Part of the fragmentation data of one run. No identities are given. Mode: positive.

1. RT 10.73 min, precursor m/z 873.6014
- vs (> 50 %): 873.6013
- m (4–15 %): 175.1342; 737.5049
- w (≤ 4 %): 117.0905; 157.1051; 186.1208; 190.8998; 215.1547; 389.2533; 447.2926; 505.3350; 563.3666; 621.4183; 622.4226; 679.4561; 871.6362

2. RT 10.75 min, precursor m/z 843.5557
- vs (> 50 %): 843.5538
- m (4–15 %): 417.2476; 649.4049
- w (≤ 4 %): 117.0928; 157.1194; 200.1251; 229.1410; 359.2046; 475.2850; 533.3370; 591.3690; 765.4982; 766.5062; 823.5453; 824.5477; 841.0794; 841.5798; 841.6254

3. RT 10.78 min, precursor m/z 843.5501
- vs (> 50 %): 843.5558
- m (4–15 %): 475.2836
- w (≤ 4 %): 87.0430; 157.1206; 200.1212; 229.1414; 533.3324; 591.3706; 707.4548; 765.4979; 820.5497; 841.5800

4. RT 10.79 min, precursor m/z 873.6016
- vs (> 50 %): 873.6009
- m (4–15 %): 447.2929
- w (≤ 4 %): 117.0929; 186.1253; 331.2154; 389.2482; 505.3350; 563.3638; 621.4274; 679.4581; 738.5085; 795.5430

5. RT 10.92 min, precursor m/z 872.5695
- vs (> 50 %): 872.5755
- m (4–15 %): 417.2471; 591.3671; 707.4531; 823.5378
- w (≤ 4 %): 87.0455; 200.1213; 475.2880; 533.3299; 534.3246; 592.3674; 649.4119; 708.4586; 765.4850; 870.1266; 870.6006

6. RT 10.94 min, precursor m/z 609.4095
- vs (> 50 %): 609.4116
- m (4–15 %): 447.2965; 505.3366; 563.3803

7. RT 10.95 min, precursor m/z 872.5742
- vs (> 50 %): 872.5754
- m (4–15 %): 533.3319; 707.4557; 765.4977
- w (≤ 4 %): 87.0437; 99.0797; 200.1201; 235.1608; 258.1663; 261.1651; 417.2393; 475.2839; 476.2877; 591.3686; 649.4167; 650.4149; 823.5336; 849.5507; 850.5845; 870.6093

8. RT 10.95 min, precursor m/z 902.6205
- vs (> 50 %): 902.6223
- m (4–15 %): 563.3802; 679.4923; 737.5043
- w (≤ 4 %): 117.0881; 175.1347; 389.2538; 447.2913; 505.3405; 621.4109; 679.4614; 795.5483; 873.0792

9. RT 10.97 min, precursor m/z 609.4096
- vs (> 50 %): 609.4117
- m (4–15 %): 447.2937
- w (≤ 4 %): 308.2978; 389.2501; 438.2902; 467.3111; 505.3445; 607.5226

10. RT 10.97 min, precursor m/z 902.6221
- vs (> 50 %): 902.6216
- m (4–15 %): 186.1230
- w (≤ 4 %): 117.0905; 157.1242; 175.1324; 190.9027; 215.1445; 233.1758; 273.1896; 331.2068; 389.2469; 447.2870; 503.3248; 505.3362; 506.3347; 563.3763; 564.3855; 621.4163; 679.4613; 737.4952; 738.4907; 795.5362; 872.5802; 900.1639

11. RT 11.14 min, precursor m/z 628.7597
- vs (> 50 %): 628.7596
- m (4–15 %): 190.9019; 505.3272; 625.3921

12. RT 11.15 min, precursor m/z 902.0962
- vs (> 50 %): 902.0984
- m (4–15 %): 475.2989; 591.3817; 707.4553; 899.6276
- w (≤ 4 %): 200.1249; 359.2048; 417.2497; 649.4195; 765.5009; 899.1166

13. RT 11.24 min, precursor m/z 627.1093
- vs (> 50 %): 624.0353
- s (15–50 %): 447.2932; 624.3825
- m (4–15 %): 351.2220; 371.2440; 389.2494; 409.2657; 438.2890; 467.3038; 467.8128; 525.3419; 542.0092; 560.0245; 563.3660; 623.0295; 623.3785; 625.0350; 625.3149; 625.3885

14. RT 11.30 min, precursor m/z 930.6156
- vs (> 50 %): 930.6184
- m (4–15 %): 157.1193; 475.2955; 591.3693; 649.4203; 765.4951
- w (≤ 4 %): 87.0435; 200.1224; 206.1389; 229.1405; 258.1626; 533.3218; 592.3699; 650.4304; 707.4827; 766.5158; 767.5009; 823.5433; 881.5844; 882.5850; 928.1312; 928.6458

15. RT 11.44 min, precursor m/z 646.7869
- vs (> 50 %): 389.2485; 409.2623; 438.2924; 447.2942; 467.3115; 505.3245
- s (15–50 %): 176.0647; 380.2481; 400.2504; 423.2640; 429.2855; 438.7923; 452.7867; 481.3098; 496.3304; 496.8242; 563.3861; 621.4136; 632.7537

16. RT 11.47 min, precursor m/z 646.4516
- vs (> 50 %): 351.2296; 380.2495; 409.2669; 423.2592; 438.7922; 447.2997; 467.3127; 533.3283; 563.3730; 621.4203; 632.0908; 632.4256; 632.7573
- s (15–50 %): 452.2779; 467.8151; 481.2992; 505.3318

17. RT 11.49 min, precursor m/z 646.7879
- vs (> 50 %): 505.3481; 632.0916; 632.4171; 632.7596
- s (15–50 %): 99.0806; 313.1989; 371.2440; 380.2420; 389.2512; 409.2627; 409.7704; 438.7923; 448.3014; 467.8106; 475.2894; 481.3119; 496.3337; 525.8253; 563.3719; 621.4113

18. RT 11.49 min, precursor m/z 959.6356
- vs (> 50 %): 959.6388
- m (4–15 %): 200.1204; 475.2902; 533.3213; 823.5335; 957.1667; 957.6726
- w (≤ 4 %): 87.0449; 157.1238; 591.3622; 649.3977; 705.4487; 707.4591; 765.5049; 881.5779

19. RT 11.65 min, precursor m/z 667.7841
- vs (> 50 %): 667.7863
- m (4–15 %): 135.0010; 505.3407; 651.7658
- w (≤ 4 %): 87.0457; 117.0895; 157.1014; 417.2523; 423.2654; 447.2939; 467.3113; 467.8052; 533.3317; 563.3695; 652.1137

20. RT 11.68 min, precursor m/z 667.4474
- vs (> 50 %): 667.4495
- m (4–15 %): 651.4337
- w (≤ 4 %): 135.0031; 233.1737; 313.2002; 331.2140; 389.2532; 394.2361; 417.2433; 423.2641; 438.2841; 447.2890; 467.3056; 475.2867; 496.3290; 510.3221; 525.3488; 533.3265; 539.3422; 568.8746; 621.4158; 651.7756; 652.4396

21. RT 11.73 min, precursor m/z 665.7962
- vs (> 50 %): 90.9770; 136.0617; 176.0674; 331.2124; 380.2458; 389.2505; 409.2664; 423.2695; 438.2893; 447.2943; 448.2907; 467.3105; 496.3254; 505.3361; 510.3237; 525.3458; 563.3692; 591.3685; 621.4186; 651.4205; 651.7687
- s (15–50 %): 475.2936; 603.4053; 626.4064; 641.9441; 652.1085

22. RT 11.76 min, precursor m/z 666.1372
- vs (> 50 %): 447.2879; 621.4235; 651.4239
- s (15–50 %): 132.9883; 134.9990; 136.0610; 389.2489; 409.2695; 438.2891; 467.3140; 487.3267; 496.3293; 525.3440; 554.3889; 563.3829; 651.7698; 652.0992

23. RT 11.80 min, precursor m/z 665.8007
- vs (> 50 %): 495.2637; 551.3317
- s (15–50 %): 439.2055; 496.2717; 552.3312; 607.3927; 608.3947; 621.4235; 663.4561
- m (4–15 %): 135.0045; 136.0590; 176.0669; 380.2428; 383.1451; 409.2665; 409.7758; 447.2940; 467.3153; 496.3295; 505.3339; 651.4272; 651.7618

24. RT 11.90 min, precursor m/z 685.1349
- vs (> 50 %): 452.2904; 670.7778; 671.1125; 671.4488
- s (15–50 %): 90.9768; 475.2942; 510.3302; 533.3267; 649.4150; 683.4225

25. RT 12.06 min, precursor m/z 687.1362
- vs (> 50 %): 687.1348
- m (4–15 %): 685.4307
- w (≤ 4 %): 135.0022; 176.0656; 331.2111; 342.2184; 380.2463; 380.7459; 389.2507; 409.2683; 467.3095; 554.3692; 679.4629

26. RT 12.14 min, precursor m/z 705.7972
- vs (> 50 %): 705.7987
- m (4–15 %): 135.0001; 176.0640; 423.2624; 452.2861; 510.3193; 533.3225; 686.7974; 687.1364; 687.4628; 690.1317; 690.4692
- w (≤ 4 %): 87.0422; 157.1236; 203.1237; 475.2821; 690.7973; 703.5451

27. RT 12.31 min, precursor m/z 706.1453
- vs (> 50 %): 706.1467
- m (4–15 %): 703.5411
- w (≤ 4 %): 90.9772; 117.0894; 135.0060; 160.0378; 467.3180; 467.8104; 496.8322

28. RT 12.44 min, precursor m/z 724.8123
- vs (> 50 %): 724.8126
- m (4–15 %): 158.9666; 162.0511; 365.2196; 394.2422; 452.2854; 510.3279; 533.3333; 539.3492; 685.4328; 706.1477; 706.8115; 709.4838; 709.8112; 710.4819

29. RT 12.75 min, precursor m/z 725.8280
- vs (> 50 %): 725.8286
- m (4–15 %): 135.0032; 176.0672; 685.4379; 709.4715
- w (≤ 4 %): 409.2589

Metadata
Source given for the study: food metagenome
Instrument: maXis
Material: food and beverage
Extract: ethanol
Method: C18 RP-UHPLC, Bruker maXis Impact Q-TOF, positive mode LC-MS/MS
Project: Global Foodomics dataset 3500
Keywords: food
MassIVE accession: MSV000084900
